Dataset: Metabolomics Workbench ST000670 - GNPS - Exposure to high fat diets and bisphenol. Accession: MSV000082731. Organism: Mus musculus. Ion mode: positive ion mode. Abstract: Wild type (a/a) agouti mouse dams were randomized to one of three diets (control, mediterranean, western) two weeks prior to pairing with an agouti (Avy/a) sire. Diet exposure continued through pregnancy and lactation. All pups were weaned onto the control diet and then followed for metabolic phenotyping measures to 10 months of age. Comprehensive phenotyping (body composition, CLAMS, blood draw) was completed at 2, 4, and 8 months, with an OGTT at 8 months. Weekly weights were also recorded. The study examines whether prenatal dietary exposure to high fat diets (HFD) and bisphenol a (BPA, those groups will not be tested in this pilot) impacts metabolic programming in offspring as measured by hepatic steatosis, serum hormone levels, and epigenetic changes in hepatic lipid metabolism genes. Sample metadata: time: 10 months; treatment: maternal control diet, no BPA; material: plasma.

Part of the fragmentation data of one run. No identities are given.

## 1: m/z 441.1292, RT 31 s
[441.130:599]
[429.654:17]
[429.333:85]
[429.307:33]
[429.288:37]
[429.255:687]
[429.184:34]
[429.138:81]
[427.880:34]
[425.297:17]
[425.135:999]
[393.285:22]
[376.306:16]
[376.283:149]
[374.277:56]
[370.282:63]
[358.273:296]
[357.268:31]
[356.265:92]
[277.081:108]
[256.211:18]
[214.167:28]

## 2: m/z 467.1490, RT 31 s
[467.145:224]
[463.361:14]
[463.264:583]
[463.220:16]
[463.177:11]
[463.167:18]
[453.168:999]
[451.726:29]
[450.160:28]
[394.083:18]
[236.163:13]

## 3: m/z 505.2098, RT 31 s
[505.206:812]
[487.293:58]
[469.230:146]
[467.342:120]
[467.258:114]
[467.232:130]
[467.190:255]
[467.168:80]
[467.145:460]
[465.652:57]
[463.291:108]
[463.265:475]
[463.014:34]
[453.165:999]
[450.147:39]
[447.250:45]
[394.087:94]
[381.168:41]
[375.246:61]
[338.034:39]
[96.921:112]
[88.117:40]

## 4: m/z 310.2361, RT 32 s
[310.234:999]
[293.194:65]
[293.158:13]
[293.136:13]
[292.211:26]
[269.059:65]
[266.206:9]
[266.196:19]
[266.178:12]
[266.152:190]
[265.178:34]
[261.212:12]
[261.112:116]
[250.177:799]
[249.079:60]
[223.139:11]
[135.083:18]
[133.062:13]
[101.058:22]
[88.112:9]

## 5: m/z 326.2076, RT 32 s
[326.209:999]
[310.272:30]
[310.235:272]
[310.212:16]
[310.198:27]
[310.166:43]
[309.223:69]
[309.203:24]
[293.194:52]
[292.224:37]
[291.197:42]
[269.062:25]
[267.158:10]
[266.150:85]
[261.112:25]
[250.178:359]
[249.185:14]
[161.132:12]
[129.077:31]
[119.085:10]
[88.114:32]
[59.054:14]

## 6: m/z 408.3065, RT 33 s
[408.310:575]
[404.208:144]
[391.283:237]
[387.180:999]
[373.274:615]
[369.167:33]
[355.263:852]
[337.251:210]
[326.206:42]
[319.243:53]
[310.233:26]
[309.257:116]
[267.122:146]
[247.170:28]
[241.197:33]
[239.185:31]
[227.180:28]
[213.163:29]
[199.146:33]
[159.116:41]
[149.022:36]
[147.065:37]

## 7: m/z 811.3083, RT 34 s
[811.307:46]
[579.350:999]
[579.233:14]
[579.188:12]
[577.494:19]
[543.166:12]
[519.179:14]
[475.151:69]
[455.166:48]
[454.189:13]
[454.173:29]
[453.165:270]
[437.193:25]
[425.135:477]
[415.212:32]

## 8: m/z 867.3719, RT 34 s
[867.368:224]
[455.058:99]
[454.881:151]
[454.723:191]
[454.556:262]
[454.411:104]
[454.381:101]
[454.290:26]
[454.245:78]
[454.061:183]
[453.167:999]
[451.723:50]

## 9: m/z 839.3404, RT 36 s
[839.338:104]
[502.314:101]
[453.166:999]
[425.134:191]

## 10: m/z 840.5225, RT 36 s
[840.521:41]
[455.167:15]
[454.168:603]
[453.165:999]
[432.236:74]
[426.138:118]
[425.134:179]
[415.209:111]
[119.084:13]

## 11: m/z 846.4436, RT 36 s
[846.436:239]
[453.164:11]
[432.235:464]
[430.856:14]
[416.851:11]
[416.374:12]
[416.241:19]
[416.063:17]
[415.208:999]
[413.887:24]
[397.199:36]
[295.116:37]
[281.138:141]
[135.080:59]
[119.085:145]

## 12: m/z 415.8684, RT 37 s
[282.144:13]
[281.137:16]
[136.083:23]
[135.080:61]
[133.064:19]
[120.089:345]
[119.086:999]
[117.069:20]
[107.086:15]
[91.055:24]

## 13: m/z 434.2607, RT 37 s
[417.217:999]
[416.214:92]
[415.211:22]
[399.206:13]
[297.122:16]
[283.144:62]
[282.141:42]
[281.138:18]
[148.068:10]
[147.065:12]
[137.086:47]
[136.084:103]
[135.080:152]
[129.054:15]
[121.092:58]
[120.089:255]
[119.086:390]
[108.089:12]
[107.086:23]
[69.035:13]

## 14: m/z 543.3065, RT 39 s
[543.309:104]
[535.371:23]
[535.348:18]
[535.189:15]
[535.161:76]
[516.332:50]
[490.137:10]
[453.166:999]
[451.727:17]
[451.299:10]
[437.192:68]
[433.288:12]
[327.200:13]
[129.138:12]
[129.102:245]
[87.055:22]

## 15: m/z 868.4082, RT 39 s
[455.060:32]
[454.170:999]
[453.166:963]
[452.722:22]
[451.722:19]

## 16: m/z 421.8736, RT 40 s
[405.142:196]
[387.286:115]
[376.265:75]
[375.287:207]
[375.251:113]
[375.231:160]
[375.207:999]
[375.176:132]
[375.147:38]
[368.350:112]
[358.271:184]
[357.272:919]
[315.217:138]
[292.214:133]
[287.141:280]
[261.184:126]
[229.193:29]
[215.179:71]
[175.146:180]
[171.117:102]
[153.075:169]
[119.102:64]

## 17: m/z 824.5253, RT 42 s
[824.530:160]
[454.166:11]
[453.166:539]
[438.196:576]
[437.193:444]
[432.237:457]
[415.210:999]
[410.181:20]
[409.169:17]
[397.199:13]
[295.116:11]
[281.138:51]
[135.079:26]
[119.085:85]

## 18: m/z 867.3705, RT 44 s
[867.370:204]
[455.059:15]
[454.881:22]
[454.723:28]
[454.557:108]
[454.411:19]
[454.383:25]
[454.245:42]
[454.058:31]
[453.166:999]
[451.722:27]

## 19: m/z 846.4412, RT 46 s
[846.440:150]
[432.237:282]
[415.210:999]
[413.888:10]
[397.200:15]
[295.117:14]
[281.138:72]
[135.080:27]
[119.086:93]

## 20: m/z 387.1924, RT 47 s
[387.192:942]
[370.185:474]
[369.185:17]
[331.130:999]
[314.122:388]
[313.119:120]
[275.067:103]
[258.059:30]
[257.056:25]
[231.077:52]
[227.047:39]
[175.015:368]
[147.115:10]
[84.054:11]
[83.050:47]
[57.072:10]

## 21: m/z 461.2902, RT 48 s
[444.205:11]
[416.214:999]
[415.211:90]
[398.203:18]
[296.120:13]
[295.117:12]
[282.141:77]
[281.138:60]
[147.065:17]
[136.083:84]
[135.080:163]
[134.067:12]
[133.065:20]
[129.054:15]
[120.089:227]
[119.085:438]
[107.086:11]

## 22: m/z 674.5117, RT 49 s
[674.502:999]
[657.476:166]
[614.179:245]
[555.165:15]
[461.273:363]
[461.224:18]
[459.279:39]
[438.192:14]
[437.193:62]
[416.214:377]
[415.213:65]
[407.298:15]
[291.213:23]
[282.142:23]
[281.137:38]
[233.173:36]
[175.132:49]
[135.081:25]
[133.084:13]
[119.086:15]
[117.090:17]
[59.051:16]

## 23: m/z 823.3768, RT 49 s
[823.377:470]
[674.503:57]
[614.179:19]
[455.169:87]
[454.170:48]
[453.167:50]
[438.197:10]
[437.193:999]
[409.173:188]

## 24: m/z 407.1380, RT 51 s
[407.137:999]
[390.199:10]
[373.183:14]
[369.183:162]
[361.180:25]
[353.250:11]
[351.094:42]
[347.027:17]
[346.015:7]
[313.118:266]
[303.028:7]
[265.070:10]
[262.990:6]
[257.058:31]
[249.190:13]
[227.048:12]
[175.012:25]
[145.099:7]
[133.064:23]
[118.081:7]

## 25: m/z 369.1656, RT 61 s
[369.166:128]
[352.287:80]
[352.165:187]
[344.314:412]
[344.227:124]
[344.174:103]
[343.230:82]
[343.162:82]
[337.226:285]
[327.096:198]
[327.078:510]
[326.278:80]
[321.237:119]
[278.088:419]
[219.101:194]
[194.067:151]
[173.096:999]
[158.071:184]
[153.070:103]
[145.101:196]
[143.097:93]
[133.065:621]

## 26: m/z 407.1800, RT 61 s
[407.182:999]
[405.285:21]
[405.253:38]
[405.165:119]
[389.266:12]
[388.281:35]
[388.211:31]
[371.193:85]
[369.276:20]
[369.258:12]
[349.114:15]
[349.097:46]
[345.234:12]
[343.223:23]
[336.983:15]
[332.134:11]
[324.176:15]
[315.157:11]
[315.135:38]
[293.033:31]
[175.011:14]
[133.063:35]

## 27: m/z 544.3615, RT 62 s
[544.362:999]
[527.180:26]
[515.370:43]
[515.314:357]
[502.127:15]
[501.297:23]
[501.253:14]
[499.265:11]
[497.303:17]
[484.118:22]
[471.112:12]
[457.259:14]
[439.179:30]
[415.215:18]
[397.196:12]
[263.125:14]
[261.110:18]
[185.074:10]
[184.076:15]
[119.085:25]
[88.112:308]
[88.076:11]

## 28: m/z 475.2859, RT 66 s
[475.279:552]
[458.260:50]
[457.271:35]
[440.252:318]
[430.225:36]
[416.215:82]
[372.309:999]
[372.258:32]
[372.215:27]
[355.104:30]
[337.179:62]
[313.232:36]
[292.981:29]
[264.128:83]
[263.125:58]
[262.115:103]
[261.108:99]
[161.131:43]
[135.078:35]
[120.088:173]
[119.085:255]
[59.063:62]

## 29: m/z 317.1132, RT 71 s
[317.116:307]
[301.288:12]
[301.234:12]
[301.167:36]
[301.140:999]
[300.261:122]
[292.984:93]
[282.281:71]
[282.255:12]
[277.007:24]
[264.235:34]
[254.258:23]
[245.248:11]
[236.257:33]
[198.986:65]
[184.071:29]
[171.008:37]
[154.152:26]
[148.120:17]
[137.131:33]
[71.085:18]

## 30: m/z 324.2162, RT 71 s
[324.216:186]
[317.260:63]
[317.112:173]
[301.160:92]
[301.137:863]
[300.275:46]
[292.996:60]
[292.983:45]
[282.192:59]
[279.159:463]
[279.097:236]
[274.974:88]
[265.121:388]
[241.154:82]
[241.118:55]
[205.086:265]
[201.044:100]
[198.099:124]
[181.057:71]
[149.022:999]
[115.075:57]
[87.047:66]

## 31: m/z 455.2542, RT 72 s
[455.250:375]
[440.377:36]
[440.349:234]
[440.292:165]
[440.273:41]
[440.248:18]
[438.258:27]
[435.151:375]
[423.349:44]
[423.326:216]
[419.182:69]
[419.165:35]
[397.198:17]
[313.246:23]
[283.173:72]
[239.145:40]
[162.111:11]
[119.084:37]
[59.089:18]
[59.062:999]

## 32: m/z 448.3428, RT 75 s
[448.341:999]
[425.344:130]
[424.341:140]
[413.283:9]
[389.270:12]
[291.158:7]
[269.222:7]
[245.228:6]
[185.131:9]
[173.134:5]
[157.048:8]
[147.115:10]
[145.100:7]
[144.102:12]
[133.063:7]
[121.100:7]
[95.085:6]
[93.069:6]
[85.029:28]
[60.082:10]

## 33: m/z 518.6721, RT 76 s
[500.311:16]
[494.323:999]
[482.326:42]
[476.312:97]
[417.237:15]
[311.257:29]
[258.111:11]
[184.072:286]
[124.998:15]
[104.110:14]

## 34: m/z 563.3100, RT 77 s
[558.295:101]
[550.372:89]
[550.343:869]
[550.264:154]
[544.328:106]
[542.312:153]
[533.254:181]
[526.365:151]
[526.336:360]
[526.291:999]
[526.259:70]
[508.287:103]
[494.325:111]
[491.272:405]
[477.207:85]
[467.273:180]
[423.242:47]
[385.273:324]
[367.288:58]
[361.276:127]
[119.086:44]
[104.108:111]

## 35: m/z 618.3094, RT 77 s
[618.307:999]
[602.389:36]
[602.332:47]
[563.314:8]
[558.286:141]
[544.338:686]
[542.620:7]
[526.327:54]
[502.259:61]
[499.227:8]
[499.212:25]
[473.196:35]
[443.186:11]
[439.193:18]
[337.204:30]
[319.197:14]
[254.992:7]
[184.073:93]
[180.958:7]
[104.107:38]

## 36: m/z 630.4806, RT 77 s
[630.476:618]
[618.306:999]
[618.180:191]
[613.452:44]
[602.324:23]
[572.337:16]
[563.308:29]
[558.286:246]
[557.161:19]
[544.339:210]
[542.322:16]
[502.258:125]
[499.210:45]
[473.225:16]
[473.194:68]
[459.279:121]
[443.183:43]
[337.206:83]
[319.192:21]
[314.070:16]
[133.086:45]
[89.061:20]

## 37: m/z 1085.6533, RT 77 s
[1085.653:999]
[1082.167:6]
[1061.652:251]
[566.321:66]
[542.320:108]
[507.247:10]
[483.246:18]

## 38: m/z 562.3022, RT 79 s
[562.298:49]
[558.290:17]
[545.247:13]
[542.318:33]
[520.338:298]
[507.247:20]
[502.327:190]
[499.216:10]
[452.166:16]
[443.254:42]
[337.272:64]
[258.112:19]
[184.073:999]
[166.064:12]
[125.000:111]
[104.106:11]

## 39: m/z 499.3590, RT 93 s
[496.337:165]
[481.335:507]
[479.345:40]
[458.346:285]
[457.147:38]
[443.276:44]
[441.320:272]
[315.182:109]
[314.281:35]
[313.278:37]
[187.080:167]
[186.077:711]
[185.075:573]
[184.073:999]
[124.999:87]
[106.111:46]
[105.110:80]
[104.106:204]
[86.100:48]

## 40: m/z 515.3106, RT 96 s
[515.312:31]
[498.345:999]
[496.337:10]
[480.333:126]
[478.328:91]
[478.259:23]
[475.206:18]
[449.192:17]
[330.211:10]
[315.280:16]
[313.273:42]
[240.100:12]
[186.078:71]
[185.076:86]
[184.073:220]
[124.999:18]
[104.107:87]

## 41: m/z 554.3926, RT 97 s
[554.392:81]
[534.294:202]
[496.340:999]
[478.327:52]
[475.220:50]
[184.073:117]
[104.107:19]

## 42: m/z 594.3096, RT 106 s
[594.306:999]
[552.293:12]
[535.278:200]
[534.285:81]
[522.355:6]
[496.274:7]
[491.250:8]
[478.259:65]
[475.213:24]
[467.208:9]
[449.194:34]
[437.198:23]
[429.319:271]
[419.186:11]
[411.284:10]
[389.305:12]
[254.996:7]
[216.979:10]
[198.967:7]
[184.073:93]
[146.981:16]
[104.107:37]

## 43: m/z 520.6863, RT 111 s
[518.673:14]
[510.355:804]
[502.328:40]
[492.345:64]
[475.218:25]
[461.254:35]
[327.293:21]
[258.112:12]
[235.149:21]
[220.123:16]
[184.073:999]
[125.000:39]
[104.108:31]

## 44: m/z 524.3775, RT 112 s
[522.359:41]
[506.351:228]
[505.348:211]
[447.277:25]
[446.274:25]
[340.292:55]
[258.111:27]
[186.077:127]
[185.076:309]
[184.073:999]
[125.000:59]
[105.111:39]
[104.108:127]

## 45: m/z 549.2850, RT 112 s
[549.288:215]
[544.336:455]
[485.264:999]
[441.235:20]
[435.173:13]
[339.289:97]
[184.072:33]
[146.983:36]
[59.062:57]

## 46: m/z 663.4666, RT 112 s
[663.467:999]
[661.340:7]
[658.511:487]
[641.482:17]
[459.280:186]
[415.256:13]
[371.232:11]
[327.203:7]
[239.151:7]
[221.139:8]
[177.111:23]
[133.086:29]

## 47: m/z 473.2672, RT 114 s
[473.263:999]
[456.263:13]
[456.245:88]
[455.343:26]
[413.196:25]
[327.295:33]
[146.985:7]
[59.063:317]

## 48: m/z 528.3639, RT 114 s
[528.362:999]
[511.418:11]
[511.351:15]
[487.201:476]
[480.314:660]
[469.290:341]
[462.297:86]
[425.266:35]
[419.258:15]
[353.125:33]
[345.298:14]
[339.289:351]
[329.206:60]
[328.206:50]
[327.201:23]
[308.297:35]
[265.251:13]
[219.054:68]
[179.028:12]
[177.110:14]
[133.086:16]
[104.110:19]

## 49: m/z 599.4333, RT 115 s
[599.435:714]
[570.456:404]
[570.355:44]
[553.428:21]
[526.293:30]
[511.279:51]
[470.230:21]
[379.252:51]
[371.229:210]
[355.215:55]
[351.220:19]
[337.205:999]
[336.140:12]
[327.203:13]
[319.194:296]
[297.239:11]
[283.175:10]
[219.173:23]
[177.112:28]
[133.086:27]

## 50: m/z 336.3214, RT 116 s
[336.323:445]
[325.293:45]
[325.211:607]
[319.290:652]
[301.288:87]
[298.273:86]
[221.224:31]
[169.160:47]
[161.129:25]
[151.096:999]
[149.136:43]
[149.022:25]
[147.112:24]
[135.116:29]
[133.085:86]
[95.085:27]
[89.060:200]
[81.071:36]
[71.087:35]
[69.071:43]
[57.071:28]
[55.057:24]

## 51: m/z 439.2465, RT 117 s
[439.248:395]
[397.224:25]
[379.250:80]
[379.216:193]
[355.218:106]
[337.205:999]
[336.324:230]
[325.209:102]
[319.288:190]
[319.193:291]
[305.177:30]
[301.290:50]
[263.130:30]
[207.103:52]
[161.129:20]
[159.117:24]
[151.096:75]
[135.079:94]
[133.102:25]
[133.063:65]
[119.083:32]
[107.087:24]

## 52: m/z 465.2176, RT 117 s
[465.222:148]
[439.250:231]
[379.252:233]
[379.218:76]
[355.217:143]
[351.217:43]
[337.204:999]
[336.323:80]
[331.145:227]
[325.213:49]
[319.292:93]
[319.193:210]
[313.138:48]
[299.121:69]
[281.109:44]
[237.163:147]
[235.147:395]
[223.146:38]
[220.122:76]
[207.101:42]
[135.079:44]
[119.087:79]

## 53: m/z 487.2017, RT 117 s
[487.196:999]
[465.370:27]
[465.222:186]
[465.182:27]
[448.230:35]
[439.297:26]
[439.248:121]
[353.129:92]
[337.203:287]
[336.327:30]
[331.155:37]
[331.142:114]
[319.285:29]
[319.192:69]
[299.124:60]
[237.163:44]
[235.148:240]
[225.067:25]
[220.123:160]
[219.052:142]
[197.068:26]
[167.060:32]

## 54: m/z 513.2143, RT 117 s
[513.214:340]
[504.342:152]
[495.353:17]
[457.151:999]
[455.697:11]
[445.266:102]
[435.169:78]
[393.180:15]
[363.170:10]
[250.988:11]
[186.078:13]
[185.077:13]
[184.071:18]

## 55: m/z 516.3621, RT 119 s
[516.362:845]
[482.915:17]
[482.402:613]
[482.360:999]
[482.299:27]
[465.376:127]
[464.352:16]
[457.290:312]
[413.264:52]
[355.293:11]
[327.292:16]
[283.174:421]
[239.147:32]
[220.143:12]
[184.072:68]
[179.030:14]
[177.111:39]
[161.016:16]
[133.086:46]
[104.106:47]

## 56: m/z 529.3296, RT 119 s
[529.335:42]
[516.362:999]
[492.345:64]
[492.283:43]
[488.200:45]
[482.407:215]
[482.358:373]
[473.143:47]
[473.126:137]
[465.376:79]
[457.289:534]
[413.264:81]
[330.209:97]
[329.204:58]
[328.206:72]
[327.291:109]
[283.177:130]
[179.030:38]
[135.093:29]
[134.087:27]
[133.086:37]
[104.109:72]

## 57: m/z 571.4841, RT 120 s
[569.639:33]
[554.432:239]
[533.338:273]
[529.329:31]
[512.282:71]
[474.265:189]
[473.265:35]
[372.231:999]
[371.227:855]
[328.205:37]
[327.200:39]
[283.177:35]
[221.138:41]
[178.114:69]
[177.112:187]
[134.089:80]
[133.085:352]
[89.060:150]

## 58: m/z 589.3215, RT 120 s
[589.326:332]
[571.460:999]
[571.355:47]
[554.434:43]
[529.330:14]
[512.282:32]
[372.229:206]
[371.226:172]
[328.211:20]
[327.204:17]
[177.112:25]
[133.086:35]
[59.062:42]

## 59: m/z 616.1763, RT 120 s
[616.176:999]
[614.202:7]
[599.471:6]
[591.386:355]
[591.309:8]
[557.161:123]
[534.340:10]
[498.145:10]
[417.260:20]
[416.257:17]
[415.253:13]
[177.112:7]
[133.086:9]

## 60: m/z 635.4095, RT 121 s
[635.413:999]
[633.371:10]
[618.176:22]
[616.485:143]
[616.357:11]
[616.294:12]
[616.175:954]
[615.487:40]
[591.382:34]
[557.160:218]
[548.372:27]
[500.148:10]
[498.151:33]
[417.262:10]
[416.252:15]
[415.265:13]

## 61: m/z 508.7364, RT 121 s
[492.343:25]
[353.326:214]
[353.247:21]
[353.187:999]
[353.142:14]
[336.342:21]
[336.327:45]
[336.297:110]
[319.303:30]
[301.289:39]
[235.264:23]
[226.168:23]
[215.076:17]
[211.048:46]
[184.072:78]
[159.027:14]
[147.118:66]
[132.093:17]
[124.998:23]
[104.109:40]
[88.114:18]
[69.070:12]

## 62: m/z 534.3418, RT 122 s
[534.343:454]
[532.335:12]
[531.387:999]
[531.275:14]
[510.353:54]
[492.342:24]
[478.208:12]
[475.267:137]
[474.267:34]
[433.154:125]
[377.088:23]
[104.107:12]

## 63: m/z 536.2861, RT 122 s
[536.292:155]
[534.384:46]
[534.341:999]
[534.276:188]
[531.387:906]
[510.355:63]
[491.231:162]
[478.204:46]
[475.302:57]
[475.267:443]
[474.267:78]
[474.253:32]
[473.266:66]
[435.167:683]
[433.154:351]
[379.104:46]
[377.090:75]
[321.034:35]
[229.002:258]
[184.072:116]
[183.041:90]
[165.031:45]
